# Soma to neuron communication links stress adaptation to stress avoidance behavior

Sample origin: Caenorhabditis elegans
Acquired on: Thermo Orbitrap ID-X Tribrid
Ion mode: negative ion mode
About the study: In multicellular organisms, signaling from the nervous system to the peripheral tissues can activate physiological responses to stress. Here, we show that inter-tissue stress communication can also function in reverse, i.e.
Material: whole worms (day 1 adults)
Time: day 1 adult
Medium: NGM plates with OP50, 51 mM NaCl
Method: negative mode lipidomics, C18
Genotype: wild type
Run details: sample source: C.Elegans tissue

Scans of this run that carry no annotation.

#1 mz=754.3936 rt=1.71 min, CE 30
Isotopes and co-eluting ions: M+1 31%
"Peak m/z","Abundance"
"109.066","82"
"153.056","61"
"232.207","35"
"301.218","100"
"680.345","40"

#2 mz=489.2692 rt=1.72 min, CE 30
"Peak m/z","Abundance"
"59.014","95"
"80.973","68"
"87.009","100"
"395.160","64"
"398.170","76"
"404.781","58"
"426.502","54"
"460.321","61"

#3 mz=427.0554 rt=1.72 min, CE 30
"Peak m/z","Abundance"
"59.014","23"
"91.058","12"
"168.008","10"
"427.057","100"

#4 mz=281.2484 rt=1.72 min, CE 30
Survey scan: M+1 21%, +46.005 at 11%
"Peak m/z","Abundance"
"214.904","1"
"281.248","100"

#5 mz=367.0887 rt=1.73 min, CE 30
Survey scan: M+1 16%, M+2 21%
"Peak m/z","Abundance"
"59.014","7"
"102.872","4"
"178.194","4"
"191.825","4"
"293.992","4"
"351.060","13"
"367.089","100"

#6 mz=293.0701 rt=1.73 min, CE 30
"Peak m/z","Abundance"
"59.014","40"
"61.070","16"
"119.132","17"
"174.792","15"
"233.103","17"
"239.205","15"
"264.255","15"
"293.071","100"

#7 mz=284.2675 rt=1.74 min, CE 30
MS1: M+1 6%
"Peak m/z","Abundance"
"59.014","17"
"284.269","100"

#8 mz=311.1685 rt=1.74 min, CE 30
"Peak m/z","Abundance"
"59.014","20"
"199.761","15"
"274.720","18"
"311.169","100"

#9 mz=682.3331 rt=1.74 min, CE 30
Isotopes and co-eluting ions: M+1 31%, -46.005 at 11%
"Peak m/z","Abundance"
"141.017","100"
"237.240","4"
"390.405","4"
"391.399","5"
"484.293","5"
"621.051","5"
"622.435","9"

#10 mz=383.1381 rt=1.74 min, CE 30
"Peak m/z","Abundance"
"59.014","18"
"150.989","100"
"323.116","45"

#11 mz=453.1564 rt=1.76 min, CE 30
"Peak m/z","Abundance"
"61.988","28"
"78.717","19"
"99.017","19"
"143.558","19"
"248.480","19"
"453.156","100"

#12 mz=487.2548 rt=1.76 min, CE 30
"Peak m/z","Abundance"
"59.014","100"
"87.009","53"
"265.701","45"
"451.467","49"

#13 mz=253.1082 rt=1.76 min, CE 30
"Peak m/z","Abundance"
"171.139","64"
"209.155","100"

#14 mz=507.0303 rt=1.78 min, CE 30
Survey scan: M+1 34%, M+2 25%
"Peak m/z","Abundance"
"59.014","3"
"61.988","3"
"284.974","100"
"285.973","5"

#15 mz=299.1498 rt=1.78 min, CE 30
"Peak m/z","Abundance"
"217.001","100"
"299.150","30"

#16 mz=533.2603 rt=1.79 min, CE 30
"Peak m/z","Abundance"
"59.014","100"
"254.260","47"
"509.920","50"
"514.329","50"

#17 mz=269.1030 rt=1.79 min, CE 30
"Peak m/z","Abundance"
"72.993","100"

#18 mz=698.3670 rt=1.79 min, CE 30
"Peak m/z","Abundance"
"115.040","79"
"301.220","100"
"303.100","22"
"340.118","22"
"665.994","20"

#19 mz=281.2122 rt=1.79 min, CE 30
"Peak m/z","Abundance"
"131.826","31"
"281.215","100"

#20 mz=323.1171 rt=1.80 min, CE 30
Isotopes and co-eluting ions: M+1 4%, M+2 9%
"Peak m/z","Abundance"
"127.077","3"
"150.989","100"
"189.009","3"
"293.074","3"
"323.118","8"

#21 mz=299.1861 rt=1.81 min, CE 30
"Peak m/z","Abundance"
"59.014","67"
"87.009","28"
"193.124","25"
"217.003","100"
"282.998","41"
"299.189","85"

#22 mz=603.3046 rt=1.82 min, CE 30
"Peak m/z","Abundance"
"68.067","78"
"103.035","88"
"117.008","70"
"182.882","88"
"302.220","100"

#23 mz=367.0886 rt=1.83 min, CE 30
"Peak m/z","Abundance"
"323.308","5"
"351.058","14"
"357.385","4"
"367.088","100"

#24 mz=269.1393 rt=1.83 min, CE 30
"Peak m/z","Abundance"
"268.239","4"
"269.177","5"
"269.213","100"
"269.249","25"

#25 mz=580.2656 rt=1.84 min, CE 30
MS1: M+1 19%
"Peak m/z","Abundance"
"61.988","10"
"84.089","9"
"257.228","17"
"301.217","100"
"456.268","10"
"498.263","13"

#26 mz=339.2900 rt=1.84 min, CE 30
"Peak m/z","Abundance"
"59.014","12"
"67.914","8"
"339.293","100"

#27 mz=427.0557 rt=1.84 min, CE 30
"Peak m/z","Abundance"
"52.820","17"
"59.014","39"
"111.255","17"
"411.021","18"
"427.056","100"

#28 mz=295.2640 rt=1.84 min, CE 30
"Peak m/z","Abundance"
"94.056","13"
"169.129","11"
"222.028","12"
"240.871","11"
"277.218","39"
"295.266","100"

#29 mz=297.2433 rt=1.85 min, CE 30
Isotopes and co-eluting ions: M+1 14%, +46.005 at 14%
"Peak m/z","Abundance"
"121.029","5"
"297.244","100"

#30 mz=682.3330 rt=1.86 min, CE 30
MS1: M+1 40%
"Peak m/z","Abundance"
"82.276","6"
"105.524","5"
"141.017","100"
"151.334","5"
